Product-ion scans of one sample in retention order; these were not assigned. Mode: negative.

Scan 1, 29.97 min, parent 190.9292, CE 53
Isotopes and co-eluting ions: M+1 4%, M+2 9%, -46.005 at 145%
-----
* 87.0247; 100
* 100.8918; 99
* 97.0046; 88
* 56.9383; 84
-----

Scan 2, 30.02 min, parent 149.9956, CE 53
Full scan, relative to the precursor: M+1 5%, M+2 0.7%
-----
* 149.9955; 100
* 88.9060; 70
* 55.0777; 59
* 53.9967; 57
-----

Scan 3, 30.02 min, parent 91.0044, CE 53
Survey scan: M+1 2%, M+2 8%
-----
* 74.0880; 100
* 87.6082; 100
* 61.5487; 89
* 64.2461; 81
* 62.7917; 80
* 55.9792; 76
-----

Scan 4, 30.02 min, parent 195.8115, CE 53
-----
* 160.8435; 100
* 195.8126; 23
* 80.0493; 18
* 89.1012; 15
* 99.0703; 14
* 67.9985; 13
* 61.9227; 13
* 55.0283; 12
* 50.9523; 11
-----

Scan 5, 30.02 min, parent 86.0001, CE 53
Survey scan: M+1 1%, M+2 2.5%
-----
* 86.0002; 100
* 61.6123; 37
* 63.8400; 36
* 55.8583; 36
* 66.0956; 34
* 63.4472; 31
-----

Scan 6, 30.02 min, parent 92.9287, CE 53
-----
* 65.0146; 100
* 92.9289; 79
* 52.9929; 41
* 57.0574; 40
* 61.0046; 38
-----

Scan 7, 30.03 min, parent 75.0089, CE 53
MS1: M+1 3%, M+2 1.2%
-----
* 75.0091; 100
* 67.4204; 24
-----

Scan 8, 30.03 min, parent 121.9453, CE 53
-----
* 61.9882; 100
* 95.2383; 11
* 75.8563; 11
* 91.9741; 11
* 103.9611; 10
-----

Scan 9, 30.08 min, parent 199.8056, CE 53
-----
* 138.2310; 100
* 87.6692; 100
* 107.4107; 99
* 55.4754; 95
* 88.1106; 93
* 77.4825; 90
* 97.7812; 85
* 101.3402; 83
* 52.6518; 83
* 51.9644; 83
-----

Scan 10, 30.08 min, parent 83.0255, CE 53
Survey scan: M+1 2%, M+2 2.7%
-----
* 83.0258; 100
* 78.9846; 70
* 69.7010; 66
* 53.8275; 65
* 51.0494; 56
* 64.7862; 56
* 61.6119; 55
-----

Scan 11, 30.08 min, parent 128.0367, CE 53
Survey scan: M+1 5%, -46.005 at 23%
-----
* 119.9020; 100
* 120.2673; 98
* 84.3659; 98
* 61.0768; 97
* 53.8169; 83
* 56.7857; 83
* 52.8455; 74
* 56.8826; 72
-----

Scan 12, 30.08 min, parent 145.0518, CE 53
-----
* 130.2757; 100
* 140.4428; 92
* 60.4171; 89
* 50.3509; 88
* 55.2169; 88
* 60.5264; 84
-----

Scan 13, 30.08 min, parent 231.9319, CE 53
-----
* 102.6481; 100
* 72.8372; 94
* 128.6348; 91
* 165.2341; 88
* 58.5513; 80
* 53.8076; 79
* 61.9884; 79
* 68.5959; 74
* 75.2994; 74
-----

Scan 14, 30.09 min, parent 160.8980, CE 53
-----
* 93.1630; 100
* 53.4666; 96
* 125.1110; 91
* 80.4940; 91
* 71.4124; 87
* 60.8384; 86
* 51.9334; 82
* 52.8407; 78
* 58.7895; 76
-----

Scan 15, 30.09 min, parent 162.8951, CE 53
-----
* 91.9751; 100
* 107.9757; 68
* 56.8900; 57
-----

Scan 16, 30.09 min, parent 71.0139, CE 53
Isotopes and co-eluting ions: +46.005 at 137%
-----
* 57.2152; 100
-----

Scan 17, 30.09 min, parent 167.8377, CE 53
-----
* 132.8683; 100
* 106.2529; 84
* 99.0748; 81
* 93.6921; 71
* 73.4449; 65
* 53.8923; 59
* 58.6892; 59
* 51.6580; 54
-----

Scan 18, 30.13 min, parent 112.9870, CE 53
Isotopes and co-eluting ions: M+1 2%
-----
* 68.9958; 100
* 109.2140; 11
* 75.8348; 11
* 69.7638; 11
* 78.0419; 11
* 68.8563; 10
* 59.4027; 10
* 50.4874; 9
-----

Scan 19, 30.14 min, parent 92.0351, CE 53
-----
* 92.0352; 100
* 71.4195; 22
-----

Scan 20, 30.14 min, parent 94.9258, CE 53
-----
* 91.9746; 100
* 94.9256; 80
-----

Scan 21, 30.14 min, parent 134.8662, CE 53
-----
* 134.8667; 100
* 90.7772; 36
* 50.6168; 33
* 62.2245; 31
* 66.4935; 29
* 68.9822; 29
* 81.7786; 29
* 59.5475; 29
-----

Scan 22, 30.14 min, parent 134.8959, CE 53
-----
* 134.8961; 100
* 99.9267; 33
* 129.4384; 24
* 72.4041; 21
* 54.1186; 19
* 52.6290; 17
-----

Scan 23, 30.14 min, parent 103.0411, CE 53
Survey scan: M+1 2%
-----
* 74.7531; 100
* 69.2777; 89
-----

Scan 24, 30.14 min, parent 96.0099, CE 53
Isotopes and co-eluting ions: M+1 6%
-----
* 68.0143; 100
* 82.7072; 58
* 64.7723; 54
* 55.2165; 52
* 55.9343; 51
* 58.8559; 51
* 55.3272; 50
* 63.1673; 50
-----

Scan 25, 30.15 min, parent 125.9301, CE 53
-----
* 54.6250; 100
* 67.7432; 95
* 69.7599; 88
* 50.4482; 84
* 68.7838; 84
-----

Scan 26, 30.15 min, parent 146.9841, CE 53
-----
* 61.9882; 100
-----

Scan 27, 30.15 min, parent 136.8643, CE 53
-----
* 93.0353; 100
* 136.8636; 78
* 114.8077; 69
* 121.7937; 55
* 54.8023; 51
-----

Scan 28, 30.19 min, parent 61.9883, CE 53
-----
* 61.9883; 100
-----

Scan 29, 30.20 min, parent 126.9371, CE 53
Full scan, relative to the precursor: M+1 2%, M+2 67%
-----
* 82.9464; 100
* 119.5254; 52
* 78.8459; 51
* 80.6939; 50
* 82.1393; 50
* 71.7807; 48
* 110.4166; 44
-----

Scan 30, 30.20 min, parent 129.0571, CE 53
-----
* 84.9436; 100
* 58.0433; 48
* 62.6726; 47
* 116.5515; 44
* 120.0150; 42
* 66.1108; 41
* 107.3239; 39
-----

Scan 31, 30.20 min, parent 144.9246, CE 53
-----
* 104.4859; 100
* 64.5820; 97
* 135.7644; 90
* 80.7805; 88
* 60.5416; 87
* 76.0040; 86
* 55.7182; 83
* 55.8431; 83
* 76.7696; 82
* 65.8966; 80
* 53.5946; 80
* 52.3812; 77
* 50.9519; 68
-----

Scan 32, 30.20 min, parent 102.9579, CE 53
-----
* 98.8676; 100
* 65.0395; 89
* 80.9672; 88
* 66.0036; 86
* 83.9556; 85
* 89.0698; 79
* 57.0586; 76
* 65.9531; 74
* 57.0427; 71
* 61.9871; 69
* 59.9062; 69
* 69.0452; 68
* 80.0684; 66
* 56.0782; 65
* 52.0028; 63
* 53.0040; 63
-----

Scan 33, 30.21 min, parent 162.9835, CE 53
-----
* 91.9766; 100
* 100.8220; 83
* 143.2531; 76
* 55.6589; 68
* 83.3763; 66
-----

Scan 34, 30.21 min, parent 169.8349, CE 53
-----
* 118.3004; 100
* 140.9873; 93
* 155.9565; 92
* 72.9428; 85
* 67.4740; 84
* 73.3857; 83
* 70.2616; 71
-----

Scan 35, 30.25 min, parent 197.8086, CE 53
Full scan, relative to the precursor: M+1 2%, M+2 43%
-----
* 162.8403; 100
* 197.8084; 74
* 80.9232; 46
* 123.9536; 42
-----

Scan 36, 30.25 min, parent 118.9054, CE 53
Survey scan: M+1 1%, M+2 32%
-----
* 69.6861; 100
* 58.1889; 90
* 73.1478; 85
* 57.6404; 76
-----

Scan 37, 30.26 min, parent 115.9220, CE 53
-----
* 78.9999; 100
* 101.5798; 98
* 85.1307; 97
* 107.8924; 96
* 64.1455; 89
-----

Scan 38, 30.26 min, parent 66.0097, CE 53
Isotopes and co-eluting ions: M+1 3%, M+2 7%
-----
* 66.0097; 100
* 55.7056; 4
* 63.7638; 4
-----

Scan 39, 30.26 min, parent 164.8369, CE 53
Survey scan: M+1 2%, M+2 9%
-----
* 154.7700; 100
* 53.2466; 93
* 77.8886; 91
* 75.8948; 89
* 69.4360; 75
* 55.8439; 69
-----

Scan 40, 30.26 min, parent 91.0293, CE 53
-----
* 89.2678; 100
* 60.5083; 87
* 51.6468; 86
* 55.2760; 80
-----

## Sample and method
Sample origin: Rattus norvegicus
Mass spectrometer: Thermo Q Exactive Orbitrap
Time: 3 weeks treatment
Dose: 15 mg/kg/day
Material: serum
Treatment: fluoxetine
Health: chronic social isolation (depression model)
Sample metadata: group: Chronic social isolation
Dataset: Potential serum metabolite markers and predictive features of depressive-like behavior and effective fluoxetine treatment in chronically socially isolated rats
